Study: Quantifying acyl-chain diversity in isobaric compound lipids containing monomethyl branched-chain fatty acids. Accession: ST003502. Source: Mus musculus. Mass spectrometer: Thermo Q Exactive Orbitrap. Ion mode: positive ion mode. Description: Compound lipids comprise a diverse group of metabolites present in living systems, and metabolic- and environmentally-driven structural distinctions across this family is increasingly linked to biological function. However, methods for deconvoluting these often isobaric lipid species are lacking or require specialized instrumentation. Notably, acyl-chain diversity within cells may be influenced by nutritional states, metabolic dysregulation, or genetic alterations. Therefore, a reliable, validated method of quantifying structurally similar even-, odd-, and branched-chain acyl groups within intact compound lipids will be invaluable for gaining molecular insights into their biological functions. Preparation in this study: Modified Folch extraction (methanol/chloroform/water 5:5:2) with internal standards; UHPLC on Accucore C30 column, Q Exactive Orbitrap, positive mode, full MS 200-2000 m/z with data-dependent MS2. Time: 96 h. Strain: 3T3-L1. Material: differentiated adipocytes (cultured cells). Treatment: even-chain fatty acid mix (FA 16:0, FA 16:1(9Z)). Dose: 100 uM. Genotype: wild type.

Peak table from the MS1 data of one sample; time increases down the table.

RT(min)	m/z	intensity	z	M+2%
1.03	226.9513	8.0e5	-	-
1.03	435.3219	5.8e5	-	-
1.03	430.9134	2.5e5	-	-
1.03	362.9258	2.4e5	-	-
1.03	469.3283	1.9e5	-	-
1.04	803.5432	5.1e5	1	-
2.17	388.2542	3.1e5	1	-
2.17	432.2804	2.8e5	1	3
2.17	344.2277	2.7e5	1	-
2.17	283.1749	2.5e5	1	-
2.17	316.2117	2.2e5	1	-
2.17	476.3067	2.1e5	1	21
2.17	239.1488	2.0e5	1	-
2.17	261.1308	2.0e5	-	-
2.17	322.2099	1.8e5	-	-
2.17	327.2011	1.7e5	-	-
2.17	678.4788	3.3e5	1	9
2.17	722.5051	2.7e5	1	10
2.17	766.5314	2.1e5	1	11
2.18	634.4526	3.4e5	1	10
2.18	590.4264	3.1e5	1	8
2.18	546.4002	2.5e5	1	6
2.39	288.9216	4.8e5	1	-
2.45	325.2272	5.6e5	-	-
2.46	320.2941	1.3e6	1	-
2.46	283.1746	1.1e6	1	-
2.46	388.2534	9.3e5	1	-
2.46	432.2796	8.3e5	-	-
2.46	344.2272	8.1e5	1	-
2.46	476.3058	6.2e5	-	-
2.46	327.2006	5.1e5	1	-
2.46	342.2632	3.4e5	1	-
2.46	353.1446	3.0e5	-	-
2.46	334.2733	2.6e5	-	-
2.46	371.2268	2.2e5	-	-
2.46	608.3845	1.8e5	-	-
2.46	481.3992	7.3e5	1	-
2.46	564.3582	2.8e5	-	-
2.47	241.2030	2.5e6	2	-
2.48	226.9511	6.3e5	-	-
2.48	300.2011	4.3e5	-	-
2.48	217.1041	3.0e5	1	-
2.48	362.9255	2.4e5	-	-
2.48	548.3270	1.8e5	-	-
2.48	420.8841	1.7e5	-	-
2.49	430.9130	2.7e5	-	-
2.49	239.1485	1.2e6	-	-
2.49	261.1304	3.3e5	-	-
2.49	592.3531	2.3e5	-	-
2.49	305.1564	1.8e5	-	-
2.49	336.2889	1.7e5	-	-
2.50	504.3006	3.1e5	-	-
2.51	460.3107	2.1e5	-	-
2.51	216.9223	2.0e5	-	-
2.51	333.2141	1.9e5	1	-
2.53	416.2847	3.2e5	1	-
2.53	518.3527	2.6e5	1	-
2.53	433.2830	1.8e5	-	-
2.54	413.2653	1.8e6	1	-
2.54	430.3003	6.7e5	1	-
2.54	311.2057	5.0e5	-	-
2.54	372.2584	4.7e5	1	-
2.54	474.3264	4.4e5	1	-
2.54	520.3320	4.2e5	-	-
2.54	620.4205	2.8e5	-	-
2.54	289.1614	2.7e5	1	-
2.54	562.3788	1.9e5	1	-
2.54	297.1901	1.9e5	-	-
2.54	722.4872	1.8e5	1	-
2.55	347.2297	1.1e6	1	4
2.55	386.2740	7.4e5	1	-
2.55	267.1796	6.2e5	1	-
2.55	532.3682	4.8e5	-	-
2.55	328.2321	3.9e5	1	-
2.55	576.3943	3.9e5	-	-
2.55	678.4614	3.0e5	-	-
2.55	369.2475	2.9e5	-	-
2.55	245.1354	2.8e5	-	-
2.55	253.1640	2.4e5	-	-
2.55	516.3552	1.8e5	1	-
2.55	494.3420	1.8e5	2	-
2.58	347.2034	2.0e5	-	-
2.62	325.2213	5.4e5	-	-
2.62	284.2060	5.4e5	-	-
2.62	342.2478	4.6e5	-	-
2.62	303.1771	3.1e5	-	-
2.64	400.2893	1.6e6	-	-
2.64	546.3832	1.4e6	1	-
2.64	444.3157	1.4e6	-	-
2.64	325.2476	1.4e6	-	-
2.64	692.4775	9.4e5	1	-
2.64	590.4092	9.2e5	-	-
2.64	281.1951	8.5e5	-	-
2.64	574.3971	8.2e5	-	-
2.64	488.3419	8.1e5	-	-
2.64	698.4765	8.0e5	-	-
2.64	736.5038	6.6e5	-	-
2.64	596.4089	5.2e5	-	-
2.64	472.3107	5.0e5	-	-
2.64	634.4352	4.9e5	-	-
2.64	223.1535	4.8e5	-	-
2.64	545.3748	4.4e5	-	-
2.64	742.5037	3.6e5	-	-
2.64	669.9586	3.2e5	-	-
2.64	370.2421	2.8e5	-	-
2.65	502.3571	1.6e6	1	-
2.65	705.4866	1.5e6	1	-
2.65	648.4510	1.5e6	1	-
2.65	604.4247	1.4e6	1	35
2.65	603.4168	1.4e6	2	-
2.65	559.3904	1.3e6	2	-
2.65	654.4511	1.1e6	2	-
2.65	581.4041	1.1e6	2	-
2.65	339.2367	1.1e6	-	-
2.65	530.3705	1.0e6	2	-
2.65	750.5184	9.9e5	-	-
2.65	625.4299	9.5e5	2	-
2.65	552.3832	9.0e5	2	-
2.65	656.7883	8.2e5	-	-
2.65	727.4984	7.7e5	-	-
2.65	508.3570	7.5e5	-	-
2.65	271.1504	7.3e5	-	-
2.65	356.2630	7.2e5	-	-
2.65	501.3489	7.1e5	2	-
2.65	632.9399	6.9e5	-	-
2.65	676.9657	6.6e5	-	-
2.65	607.7529	6.3e5	3	-
2.65	479.3360	6.2e5	-	-
2.65	457.3231	6.1e5	-	-
2.65	622.7666	5.8e5	-	-
2.65	705.9867	5.6e5	-	-
2.65	593.4121	5.4e5	-	-
2.65	428.2844	5.3e5	-	-
2.65	637.4422	5.2e5	-	-
2.65	383.2627	5.2e5	-	-
2.65	852.5859	5.2e5	-	-
2.65	384.2575	5.1e5	-	-
2.65	240.1798	5.1e5	-	-
2.65	710.4918	4.8e5	-	-
2.65	691.1435	4.5e5	-	-
2.65	652.1182	4.4e5	-	-
2.65	657.1202	4.2e5	3	-
2.65	896.6140	4.1e5	-	-
2.65	647.9452	4.1e5	-	-
2.65	705.8189	3.8e5	-	-
2.65	237.1690	3.4e5	-	-
2.66	661.4585	2.2e6	1	-
2.66	458.3310	1.5e6	-	-
2.66	588.4125	1.4e6	2	-
2.66	729.1718	1.2e6	3	-
2.66	560.3987	1.2e6	-	-
2.66	714.4950	1.2e6	3	-
2.66	683.4722	1.2e6	2	-
2.66	695.1503	1.1e6	3	-
2.66	710.1573	1.1e6	-	-
2.66	610.4251	1.1e6	2	-
2.66	661.1282	1.1e6	-	-
2.66	744.1787	1.0e6	-	-
2.66	639.4462	1.0e6	2	-
2.66	763.1942	9.7e5	3	-
2.66	676.1350	9.3e5	3	-
2.66	782.5404	9.3e5	3	-
2.66	712.4932	9.3e5	2	-
2.66	646.7826	8.9e5	3	-
2.66	690.8114	8.2e5	-	-
2.66	792.8778	8.0e5	3	-
2.66	537.3779	7.9e5	2	-
2.66	612.4250	7.8e5	3	-
2.66	515.3646	7.8e5	-	-
2.66	808.5591	7.8e5	-	-
2.66	724.8341	7.8e5	3	-
2.66	777.8708	7.6e5	3	-
2.66	756.5191	7.4e5	-	-
2.66	642.1127	7.4e5	3	-
2.66	909.6279	6.9e5	2	-
2.66	627.1060	6.8e5	3	-
2.66	744.5128	6.8e5	-	-
2.66	245.1852	6.5e5	-	-
2.66	661.9612	6.4e5	-	-
2.66	486.3440	6.4e5	-	-
2.66	887.6144	6.4e5	2	-
2.66	785.5407	6.0e5	2	-
2.66	764.0293	5.8e5	2	-
2.66	661.7923	5.7e5	-	-
2.66	826.9009	5.6e5	3	-
2.66	563.7269	5.2e5	3	-
2.66	558.3850	5.0e5	-	-
2.66	613.4276	5.0e5	-	-
2.66	603.0871	5.0e5	-	-
2.66	831.2397	5.0e5	3	-
2.66	624.6820	5.0e5	-	-
2.66	858.5882	5.0e5	2	-
2.66	829.5743	4.9e5	-	-
2.66	609.9239	4.7e5	-	-
2.66	639.1939	4.6e5	-	-
2.66	486.3260	4.6e5	-	-
2.66	631.9366	4.5e5	-	-
2.66	578.4026	4.5e5	3	-
2.66	588.1592	4.5e5	-	-
2.66	983.1699	4.3e5	-	-
